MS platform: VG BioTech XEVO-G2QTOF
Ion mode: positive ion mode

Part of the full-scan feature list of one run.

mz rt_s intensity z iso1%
113.018 569 2.7e2 - -
91.503 569 1.9e2 - -
128.107 569 1.6e2 - -
112.519 569 1.6e2 - -
171.151 569 1.4e2 - -
147.932 571 2.4e2 - -
190.957 571 1.6e2 - -
158.004 571 1.9e2 - -
131.531 571 1.5e2 - -
223.990 572 2.0e2 - -
149.928 572 1.6e2 - -
148.063 572 1.6e2 - -
158.962 572 2.0e2 - -
182.962 572 1.7e2 - -
297.243 572 1.6e2 - -
156.988 572 1.5e2 - -
186.980 572 3.5e2 - -
128.105 573 1.5e2 - -
149.932 573 1.2e2 - -
195.994 573 1.7e2 - -
225.198 573 1.5e2 - -
279.228 574 2.1e2 - -
281.249 574 2.0e2 - -
130.046 574 1.5e2 - -
94.045 574 1.3e2 - -
153.127 574 1.5e2 - -
141.981 574 2.0e2 - -
355.407 575 1.4e2 - -
255.232 575 2.7e2 - -
195.995 575 1.6e2 - -
284.916 575 2.0e2 - -
188.960 575 1.5e2 - -
156.989 575 2.4e2 - -
142.126 575 2.3e2 - -
90.509 575 1.9e2 - -
140.998 575 1.3e2 - -
171.148 576 1.3e2 - -
279.232 576 2.4e2 - -
111.521 576 4.9e2 - -
140.993 576 1.8e2 - -
94.044 576 1.3e2 - -
188.956 577 2.1e2 - -
158.004 577 2.0e2 - -
354.414 577 5.1e2 - -
141.983 577 3.5e2 - -
91.501 577 1.9e2 - -
131.533 577 1.5e2 - -
182.963 577 1.6e2 - -
113.102 578 2.5e2 - -
149.930 578 1.7e2 - -
354.402 578 4.3e2 - -
128.108 578 1.4e2 - -
84.080 578 1.6e2 - -
186.986 579 1.8e2 - -
101.070 579 1.7e2 - -
112.521 579 1.4e2 - -
113.015 579 2.6e2 - -
113.097 579 1.6e2 - -
284.907 579 2.1e2 - -
223.992 579 2.1e2 - -
255.227 579 2.0e2 - -
94.044 579 1.9e2 - -
169.083 579 1.2e2 - -
113.018 580 2.2e2 - -
142.125 580 2.7e2 - -
110.021 580 1.4e2 - -
182.986 580 1.4e2 - -
195.995 580 1.4e2 - -
130.050 580 1.3e2 - -
153.130 581 1.6e2 - -
283.260 581 1.3e2 - -
151.034 582 1.3e2 - -
190.959 582 1.2e2 - -
90.509 583 1.4e2 - -
190.955 583 1.4e2 - -
158.958 583 2.0e2 - -
163.038 583 2.0e2 - -
156.988 583 1.6e2 - -
279.238 583 1.5e2 - -
147.932 583 1.4e2 - -
255.232 584 3.2e2 - -
153.125 584 1.6e2 - -
195.994 584 1.3e2 - -
188.958 584 1.9e2 - -
148.061 584 1.4e2 - -
91.502 585 2.7e2 - -
223.987 585 2.1e2 - -
186.980 585 2.9e2 - -
158.115 586 1.5e2 - -
223.982 586 1.3e2 - -
131.534 586 1.8e2 - -
91.505 586 1.7e2 - -
225.186 586 1.4e2 - -
85.074 586 1.2e2 - -
139.987 586 4.8e2 - -
128.105 586 1.9e2 - -
149.930 586 1.8e2 - -
147.931 586 1.5e2 - -
186.983 586 2.6e2 - -
195.993 586 1.9e2 - -
94.045 587 1.9e2 - -
188.956 587 1.4e2 - -
255.239 587 3.2e2 - -
158.119 587 1.4e2 - -
113.019 587 1.8e2 - -
90.505 588 5.2e2 - -
156.990 588 1.8e2 - -
132.530 588 1.3e2 - -
171.145 588 1.2e2 - -
91.503 588 2.4e2 - -
186.979 588 3.2e2 - -
165.983 588 1.5e2 - -
113.016 589 3.2e2 - -
158.003 589 1.4e2 - -
156.988 590 1.7e2 - -
295.224 590 1.3e2 - -
156.994 590 1.8e2 - -
223.991 590 1.7e2 - -
354.410 590 1.4e2 - -
279.238 590 1.3e2 - -
158.960 590 1.6e2 - -
140.990 590 1.4e2 - -
283.262 592 2.9e2 - -
496.328 592 2.5e2 - -
190.959 592 2.1e2 - -
112.517 592 2.6e2 - -
225.196 592 1.7e2 - -
281.247 592 2.7e2 - -
91.505 592 1.6e2 - -
522.349 592 1.8e2 - -
115.964 592 1.5e2 - -
110.020 593 2.4e2 - -
149.932 593 1.5e2 - -
94.045 593 1.4e2 - -
240.156 593 1.2e2 - -
182.961 593 2.3e2 - -
188.959 593 2.0e2 - -
297.240 593 1.5e2 - -
190.954 593 1.4e2 - -
85.078 593 1.4e2 - -
156.990 594 2.6e2 - -
281.247 594 2.2e2 - -
186.986 594 1.2e2 - -
255.230 594 3.3e2 - -
143.960 594 1.2e2 - -
283.268 595 1.7e2 - -
163.036 595 1.7e2 - -
195.992 595 1.4e2 - -
284.910 595 2.1e2 - -
128.108 595 1.8e2 - -
110.022 596 1.5e2 - -
156.987 596 2.4e2 - -
225.196 596 1.9e2 - -
141.979 596 1.2e2 - -
188.955 596 1.3e2 - -
94.044 596 1.2e2 - -
223.988 597 2.7e2 - -
131.536 597 1.7e2 - -
190.958 597 1.5e2 - -
131.532 598 2.4e2 - -
158.114 598 1.3e2 - -
225.195 598 1.7e2 - -
381.081 598 1.6e2 - -
158.963 598 1.6e2 - -
110.020 598 2.4e2 - -
153.125 598 1.6e2 - -
156.988 598 1.5e2 - -
225.168 598 1.4e2 - -
188.960 599 1.5e2 - -
160.095 599 1.4e2 - -
283.263 599 2.3e2 - -
139.989 600 5.8e2 - -
147.930 600 1.8e2 - -
127.038 600 1.3e2 - -
140.994 600 2.9e2 - -
99.512 600 1.2e2 - -
283.271 600 1.6e2 - -
225.192 600 1.5e2 - -
281.255 601 2.4e2 - -
141.985 601 2.2e2 - -
156.991 601 2.1e2 - -
130.051 601 1.5e2 - -
182.961 601 1.4e2 - -
110.021 602 2.3e2 - -
130.047 603 1.6e2 - -
169.083 603 1.6e2 - -
113.015 603 2.3e2 - -
113.102 603 2.1e2 - -
91.506 603 1.5e2 - -
139.987 603 6.1e2 - -
128.108 603 1.8e2 - -
279.158 604 2.8e2 - -
163.036 604 2.0e2 - -
91.502 604 2.6e2 - -
85.078 604 1.6e2 - -
255.235 604 1.5e2 - -
185.987 604 1.3e2 - -
223.989 604 3.3e2 - -
90.510 604 2.6e2 - -
156.989 604 1.6e2 - -
113.016 605 3.0e2 - -
283.261 605 2.2e2 - -
160.984 605 1.4e2 - -
112.518 605 3.0e2 - -
195.993 605 1.9e2 - -
225.199 605 1.5e2 - -
281.247 605 1.4e2 - -
148.061 606 1.5e2 - -
190.954 606 1.3e2 - -
140.994 606 2.4e2 - -
163.042 606 2.1e2 - -
171.152 606 1.9e2 - -
158.002 606 1.7e2 - -
240.157 606 1.4e2 - -
158.958 606 1.3e2 - -
149.023 606 6.9e2 - -
156.994 606 1.4e2 - -
317.115 606 1.6e2 - -
151.035 607 2.0e2 - -
132.530 607 1.5e2 - -
186.980 607 4.5e2 - -
128.108 607 1.9e2 - -
163.033 607 1.9e2 - -
128.104 608 2.2e2 - -
160.097 608 1.8e2 - -
91.500 608 1.4e2 - -
279.158 608 1.7e2 - -
149.930 608 2.0e2 - -
182.966 608 1.5e2 - -
101.070 608 1.3e2 - -
354.407 608 1.2e2 - -
112.520 609 3.5e2 - -
131.534 609 2.4e2 - -
225.196 609 2.0e2 - -
102.128 609 1.4e2 - -
158.958 609 1.4e2 - -
156.989 609 2.2e2 - -
381.085 609 1.7e2 - -
94.045 609 1.7e2 - -
141.982 609 2.4e2 - -
140.993 609 2.6e2 - -
141.985 609 2.1e2 - -
142.122 610 5.0e2 - -
158.116 610 1.6e2 - -
241.216 610 1.5e2 - -
85.075 610 1.5e2 - -
112.517 610 3.4e2 - -
223.989 610 2.7e2 - -
130.048 610 1.5e2 - -
178.989 610 1.2e2 - -
188.960 610 2.5e2 - -
297.247 610 1.3e2 - -
186.978 611 2.0e2 - -
225.200 611 1.4e2 - -
225.192 611 2.4e2 - -
147.931 611 1.5e2 - -
111.521 613 6.7e2 - -
139.984 613 4.4e2 - -
186.982 613 4.0e2 - -
223.985 613 3.4e2 - -
163.038 613 2.3e2 - -
190.957 613 1.9e2 - -
182.961 613 1.6e2 - -
176.091 613 1.2e2 - -
110.024 613 1.2e2 - -
283.263 613 5.4e2 - -
255.232 613 1.5e2 - -
195.992 614 2.1e2 - -
90.502 614 1.8e2 - -
91.500 614 2.1e2 - -
156.993 614 1.3e2 - -
158.961 614 1.3e2 - -
143.956 614 1.4e2 - -
284.905 614 1.4e2 - -
99.511 615 1.3e2 - -
243.884 615 1.3e2 - -
113.103 615 1.6e2 - -
225.201 615 2.0e2 - -
106.085 615 1.4e2 - -
90.506 616 7.2e2 - -
225.197 616 2.4e2 - -
111.517 616 2.0e2 - -
94.046 616 1.6e2 - -
284.914 616 1.6e2 - -
147.930 616 1.4e2 - -
149.023 616 1.2e2 - -
279.227 616 1.7e2 - -
163.038 617 1.8e2 - -
158.125 617 1.3e2 - -
113.019 617 1.7e2 - -
171.147 617 1.4e2 - -
132.531 618 1.6e2 - -
130.049 618 2.8e2 - -
158.118 618 1.6e2 - -
148.058 619 2.3e2 - -
114.016 619 1.6e2 - -
608.289 619 1.4e2 - -
113.013 619 1.7e2 - -
151.041 619 1.3e2 - -
163.042 619 2.2e2 - -
268.082 619 2.0e2 - -
240.162 619 1.7e2 - -
223.989 620 3.2e2 - -
111.518 620 2.6e2 - -
279.229 620 1.6e2 - -
381.084 620 1.5e2 - -
101.070 620 1.3e2 - -
142.125 620 3.4e2 - -
190.958 620 2.3e2 - -
91.501 620 2.1e2 - -
140.999 620 1.7e2 - -
160.095 620 1.5e2 - -
225.166 621 2.4e2 - -
182.963 621 2.0e2 - -
151.035 621 1.8e2 - -
113.100 621 2.1e2 - -
225.195 621 1.9e2 - -
149.024 621 1.6e2 - -
142.122 623 4.2e2 - -
110.020 623 3.6e2 - -
176.090 623 1.6e2 - -
281.251 623 2.1e2 - -
128.107 623 2.4e2 - -
148.058 623 1.3e2 - -
188.957 624 2.5e2 - -
156.991 624 2.0e2 - -
94.044 624 1.9e2 - -
102.128 624 1.4e2 - -
223.989 624 3.8e2 - -
186.984 624 2.7e2 - -
182.961 624 1.7e2 - -
158.118 625 2.1e2 - -
171.148 625 1.3e2 - -
156.987 625 1.2e2 - -
283.262 625 4.7e2 - -
112.520 625 3.4e2 - -
163.038 626 2.8e2 - -
255.238 626 1.8e2 - -
148.061 627 1.6e2 - -
301.212 627 1.8e2 - -
186.975 627 1.7e2 - -
284.911 627 2.2e2 - -
355.100 627 1.8e2 - -
281.244 627 1.4e2 - -
255.205 628 3.7e2 - -
140.994 628 1.7e2 - -
281.254 628 1.5e2 - -
112.519 628 4.4e2 - -
184.980 628 3.3e2 - -
110.017 628 2.5e2 - -
255.219 628 2.3e2 - -
255.233 628 1.3e2 - -
255.211 628 3.1e2 - -
186.986 628 2.4e2 - -
99.514 629 1.2e2 - -
301.218 629 3.1e2 - -
91.502 629 2.6e2 - -
163.038 629 2.6e2 - -
156.988 629 1.4e2 - -
149.025 629 1.2e2 - -
102.128 629 1.2e2 - -
131.534 629 2.1e2 - -
112.521 630 1.9e2 - -
173.133 630 3.0e2 - -
186.981 630 4.2e2 - -
141.983 630 2.8e2 - -
140.995 630 2.5e2 - -
190.956 631 2.2e2 - -
85.075 631 1.9e2 - -
223.986 631 4.7e2 - -
158.962 631 1.6e2 - -
281.250 631 1.5e2 - -
165.983 631 1.4e2 - -
283.264 631 6.0e2 1 24
182.956 631 1.9e2 - -
130.049 632 2.6e2 - -
131.532 632 1.9e2 - -
132.529 632 1.2e2 - -
110.020 633 4.2e2 - -
171.148 633 1.2e2 - -
156.991 634 2.1e2 - -
149.931 634 2.1e2 - -
182.956 634 1.7e2 - -
182.962 634 2.4e2 - -
111.116 635 1.4e2 - -
182.983 635 1.7e2 - -
154.990 635 1.3e2 - -
85.075 635 1.8e2 - -
106.085 635 1.6e2 - -
465.174 635 1.5e2 - -
297.246 635 1.3e2 - -
284.905 635 2.1e2 - -
91.499 635 1.4e2 - -
286.906 636 1.8e2 - -
267.271 636 1.8e2 - -
89.509 637 1.6e2 - -
149.023 637 1.5e2 - -
163.037 637 2.3e2 - -
313.273 637 1.3e2 - -
140.995 638 2.3e2 - -
